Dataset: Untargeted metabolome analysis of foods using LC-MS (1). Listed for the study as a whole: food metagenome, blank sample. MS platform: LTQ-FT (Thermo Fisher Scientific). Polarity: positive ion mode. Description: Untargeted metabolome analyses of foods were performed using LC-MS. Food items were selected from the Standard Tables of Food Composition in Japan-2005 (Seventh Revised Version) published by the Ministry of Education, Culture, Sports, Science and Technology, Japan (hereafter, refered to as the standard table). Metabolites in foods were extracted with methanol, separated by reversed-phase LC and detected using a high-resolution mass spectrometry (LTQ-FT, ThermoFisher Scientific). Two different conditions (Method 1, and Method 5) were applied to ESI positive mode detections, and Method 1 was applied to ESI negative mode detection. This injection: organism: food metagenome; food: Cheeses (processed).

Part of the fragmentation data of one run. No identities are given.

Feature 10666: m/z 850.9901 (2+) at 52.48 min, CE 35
# mass,RA
792.3907,1000
1260.7281,588
735.8501,432
1470.8259,430
632.9142,176
959.6367,167
1151.7598,161
898.6325,159
742.3914,142
803.2719,109
550.2401,103
731.0332,100
441.4117,93
793.1132,62
607.2761,49
1471.8705,44
1094.9154,43
721.9555,40

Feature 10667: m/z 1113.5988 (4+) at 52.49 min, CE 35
# mass,RA
1923.0758,1000
1907.4446,469
1957.6882,379
1080.6156,272
1079.6411,260
1999.9884,260
1980.1034,256
1039.3207,242
1038.6636,241
1954.4069,217
1751.0004,198
1056.9526,188
1832.2502,182
1057.7164,177
1474.8373,171
1752.1188,144
1475.8424,143
1982.7694,129

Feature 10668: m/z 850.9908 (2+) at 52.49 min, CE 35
# mass,RA
792.4426,1000
1470.9777,567
1260.7975,394
735.8561,389
959.4868,268
803.4785,171
964.8262,161
737.4197,144
898.5449,143
742.2413,129
437.0732,119
892.5974,104
632.9980,88
668.3893,77
717.8976,71
1094.9894,71
977.6902,69
630.8940,67

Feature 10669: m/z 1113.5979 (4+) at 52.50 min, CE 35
# mass,RA
1904.6576,1000
1984.2958,666
1837.3551,201
1990.0699,191
1894.9210,156
1883.7704,146
1997.8177,109
1987.5486,79
1827.2361,73
1982.7792,60
1927.4659,56
1860.8762,46
1942.1823,43
1891.4410,42

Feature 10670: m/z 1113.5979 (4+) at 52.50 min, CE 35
# mass,RA
1998.0847,1000
1956.4500,925
1999.1672,712
1966.1233,675
1989.5193,645
1957.3479,634
1995.3092,595
1985.4944,264
1981.2191,231
1946.2463,224
1978.5509,215
1834.9969,207
1969.8478,207
1948.1222,181
1056.8752,138
1751.0500,130
1057.6385,125
1474.9652,117

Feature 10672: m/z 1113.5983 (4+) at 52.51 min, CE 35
# mass,RA
1985.4137,1000
1979.5870,777
1974.1169,687
1953.6871,563
1977.0280,428
1989.0072,357
1948.4877,318
1912.4895,314
1080.7059,220
1039.0276,209
1980.9943,200
1057.2759,180
1924.2517,165
1929.8153,147
1475.8436,143
1887.4987,142
1146.5432,126
1918.4749,116

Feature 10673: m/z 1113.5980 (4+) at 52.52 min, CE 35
# mass,RA
1987.9075,1000
1977.8429,946
1954.6686,383
1989.2391,333
1984.0232,215
1946.6771,170
1996.8436,165
1991.9655,114
1903.9247,103
1934.2296,93
1934.8297,80
1979.2001,46
1976.8357,45
1948.6467,41
1988.6085,40

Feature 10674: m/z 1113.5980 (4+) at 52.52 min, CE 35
# mass,RA
1997.1599,1000
1965.9314,825
1989.7825,729
1916.8250,546
1957.4890,420
1970.2311,331
1864.3810,291
1938.3146,259
1978.1326,204
1980.8458,183
1828.0880,159
1993.6910,144
1923.1047,129
1998.2048,118
1954.7864,91
1959.7906,89
1786.6648,76
1947.3593,72

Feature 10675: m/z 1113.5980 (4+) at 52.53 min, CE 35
# mass,RA
1970.8909,1000
1998.7738,421
1999.4603,266
1941.8756,185
1967.1207,152
1994.2682,133
1918.9456,92
1989.4672,73
1984.6062,67
1977.4789,49
1971.6481,48
1842.3258,44
1932.6989,44

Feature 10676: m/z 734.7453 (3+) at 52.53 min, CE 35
# mass,RA
1991.4890,1000
1979.1732,602
1995.9137,419
1933.8514,317
1938.0658,223
1997.7482,163
1993.1165,122
1950.2137,99
1145.6887,85
685.3013,79
1928.3798,55
1952.1564,47

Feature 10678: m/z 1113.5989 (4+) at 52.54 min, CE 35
# mass,RA
1906.3417,1000
1995.0110,990
1939.9735,574
1775.3251,527
1896.9044,354
1933.6375,239
1921.4618,176
1079.6108,165
1038.7584,155
1752.3250,154
1915.4647,152
1959.0868,150
1981.1877,148
1057.4053,144
1080.6555,143
1966.5909,138
1169.0344,135
1953.2032,117

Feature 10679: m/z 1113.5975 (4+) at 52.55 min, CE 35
# mass,RA
1874.2162,1000
1944.6886,195
1929.8279,178
1955.2015,81
1976.7924,79
1869.8142,78
1039.4985,61
1872.9479,54
1083.0117,53
1904.2723,50
1924.9587,45
1922.8993,45
1946.5240,44
1985.0651,43

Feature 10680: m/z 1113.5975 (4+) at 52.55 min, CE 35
# mass,RA
1991.8285,1000
1936.3485,378
1996.9475,140
1994.3124,136
1979.9724,91
1899.0350,80
1965.7052,68
1850.8173,52
1957.3558,50
1772.4811,46
1968.4708,43

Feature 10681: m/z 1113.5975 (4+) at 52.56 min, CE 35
# mass,RA
1969.8966,1000
1956.8611,867
1935.5784,815
1960.7448,696
1962.1355,694
1967.5378,571
1975.7968,537
1952.2732,508
1983.6750,504
1932.4944,453
1934.1266,315
1951.3090,303
1918.8683,303
1927.5599,299
1987.7264,258
1925.3009,242
1940.5887,234
1957.5319,224

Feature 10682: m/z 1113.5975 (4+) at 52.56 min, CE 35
# mass,RA
1929.4182,1000
1942.0018,742
1076.9600,541
1992.1278,500
1951.5809,466
1932.0123,451
1966.2555,387
1900.2340,383
1989.6803,383
1917.6980,377
1057.7987,355
1901.5243,303
1916.1145,294
1946.8582,257
1943.3108,243
1880.2268,219
1993.1158,184
1822.1902,171

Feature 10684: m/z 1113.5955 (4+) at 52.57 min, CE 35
# mass,RA
1973.5907,1000
1991.4519,755
1998.1625,652
1987.8580,634
1907.4000,389
1057.6797,343
1009.7157,274
1819.6462,269
1898.0092,268
1962.9425,196
1990.8336,196
1081.9010,187
1895.6510,177
1903.4862,172
1920.9734,167
1931.1604,154
1680.8772,154
1937.4530,127

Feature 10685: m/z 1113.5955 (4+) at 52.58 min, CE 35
# mass,RA
1951.8695,1000
1983.8704,668
1076.8582,273
1986.4368,220
1985.6676,211
1926.6913,183
1950.2140,163
1919.2893,149
1989.7045,125
1973.7098,116
1893.9163,107
1057.5050,83
1993.7811,78
1852.6473,66
1182.4316,63
1284.7612,63
1501.9469,57
1358.8191,51

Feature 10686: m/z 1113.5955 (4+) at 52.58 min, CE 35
# mass,RA
1936.0673,1000
1954.6180,615
1977.3649,431
1973.0409,262
1972.1986,205
1922.3348,193
1474.5791,186
1999.2352,185
1079.7505,156
1981.1688,149
1038.5408,140
1056.6404,138
1962.7117,125
1751.0793,121
1957.4869,111
1902.4628,110
1978.2094,109
1937.5857,108

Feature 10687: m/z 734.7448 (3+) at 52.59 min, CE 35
# mass,RA
1930.4651,1000
1935.1476,945
1999.0704,696
1932.2170,396
1963.1833,306
1994.7296,266
1989.8713,261
1939.4392,225
1927.2540,224
1928.4690,204
1891.9137,194
1986.5193,191
1995.7379,160
1999.8280,150
1969.2128,137
1955.6984,130
1145.7717,126
1962.4340,116

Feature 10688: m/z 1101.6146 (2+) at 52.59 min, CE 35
# mass,RA
1984.0709,1000
1976.0416,985
1944.0077,893
1991.7765,891
1942.1429,760
1990.6711,431
1964.3402,387
1985.4769,274
1977.4208,264
1788.9940,232
1849.1644,230
1986.0927,165
1936.4314,134
1984.7916,132
1978.3439,131
1903.9467,128
1974.7190,125
1998.6663,100

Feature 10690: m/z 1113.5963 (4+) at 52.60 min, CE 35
# mass,RA
1076.7887,1000
1920.9559,721
1988.6222,421
1912.7751,365
1698.4747,312
1132.9373,296
1993.6292,285
1925.4949,272
1057.5946,266
1975.7606,262
1182.7549,251
1058.7610,219
1192.5856,209
1944.0822,207
1990.5822,200
1886.0394,197
1327.1042,194
1883.9315,192

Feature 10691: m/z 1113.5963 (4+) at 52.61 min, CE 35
# mass,RA
1942.1921,1000
1968.3700,170
1991.5403,148
1993.3119,125
1960.9022,120
1861.5521,114
1038.5330,100
1095.7572,98
1971.5677,94
1934.9915,75
1856.2532,70
1056.6447,68
1785.3333,67
1883.9827,63
1964.3934,62
1145.6818,60
944.6097,58
1079.6707,56

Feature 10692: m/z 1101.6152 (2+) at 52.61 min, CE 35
# mass,RA
1949.6082,1000
1996.7064,831
1951.0250,667
1905.4432,646
1921.2557,500
1954.1884,455
1993.8860,425
1892.2931,419
1998.8346,320
1083.6803,267
1940.1388,257
1997.6267,228
1971.9200,223
1925.3302,201
1920.2704,163
1955.6012,139
1968.8068,120
1930.1149,97

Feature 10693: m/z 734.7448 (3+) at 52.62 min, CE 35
# mass,RA
1920.3685,1000
1973.3977,439
1929.1080,312
1984.0602,294
685.0366,237
1145.7001,188
1941.8157,148
1971.6381,135
1939.0535,122
1026.9670,119
1970.0284,112
908.5402,100
1982.0945,95
573.3931,95
1057.5725,94
1992.0160,75
1820.1049,75
1846.8043,75

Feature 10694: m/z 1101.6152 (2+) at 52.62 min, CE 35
# mass,RA
1965.2828,1000
1996.1803,591
1057.5481,492
1058.6405,468
1146.7351,453
1995.1427,431
1145.6294,365
1904.7240,322
1966.3754,293
1940.5529,277
1971.3942,262
1975.0662,233
1762.3225,232
1956.3336,192
1941.6906,187
1018.3274,136
1992.9694,136
1921.6158,125

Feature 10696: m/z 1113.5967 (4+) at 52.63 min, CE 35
# mass,RA
1931.1697,1000
1971.3759,934
1978.7965,869
1945.1033,704
1056.7515,659
1953.6136,634
1941.3473,580
1079.5796,432
1969.2097,397
1904.7599,379
1929.6150,320
1146.8445,299
1993.2599,271
1080.5896,257
1936.6083,253
1058.8208,242
1096.2039,236
1038.6399,228

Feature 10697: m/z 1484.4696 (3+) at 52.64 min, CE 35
# mass,RA
1995.5168,1000
1996.1946,845
1982.4208,826
1032.7273,747
1466.7067,698
1966.7838,648
1935.5236,603
1467.7474,567
1972.3453,537
1449.4484,427
1978.6151,329
1440.6930,281
1767.6794,237
1456.8339,221
1942.9442,211
1894.1259,185
1987.3483,181
1979.3596,172

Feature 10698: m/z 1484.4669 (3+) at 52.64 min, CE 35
# mass,RA
1986.5514,1000
1920.7570,638
1913.0106,258
1981.1500,239
1890.5389,192
1950.7089,130
1938.7899,128
1900.1508,124
1978.8127,111
1032.6853,103
1835.0397,97
1936.5314,93
1973.2179,65
1944.7311,62
1466.7880,62
1972.2203,58
1856.9059,50
1906.1407,50

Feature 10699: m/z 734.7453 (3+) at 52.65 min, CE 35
# mass,RA
1983.8229,1000
685.1109,884
573.3659,630
1145.6907,618
1027.1809,472
908.5164,329
1057.5566,327
1949.9933,188
1146.7927,168
1931.0857,163
1046.6521,151
583.4545,147
864.6420,127
1998.7775,121
523.8124,104
809.5042,98
1058.5475,96
475.2536,95

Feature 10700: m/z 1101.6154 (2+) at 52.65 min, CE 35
# mass,RA
1996.7931,1000
1986.8033,675
1960.1809,412
1937.2611,264
1987.7064,179
1939.8558,107
1146.6057,100
1992.7594,93
1953.6199,93
1145.6909,80
1969.7343,76
1917.8744,66
1058.5667,62
1993.9329,61
1994.5618,60
1979.1105,54
1057.5309,49
1924.7703,48
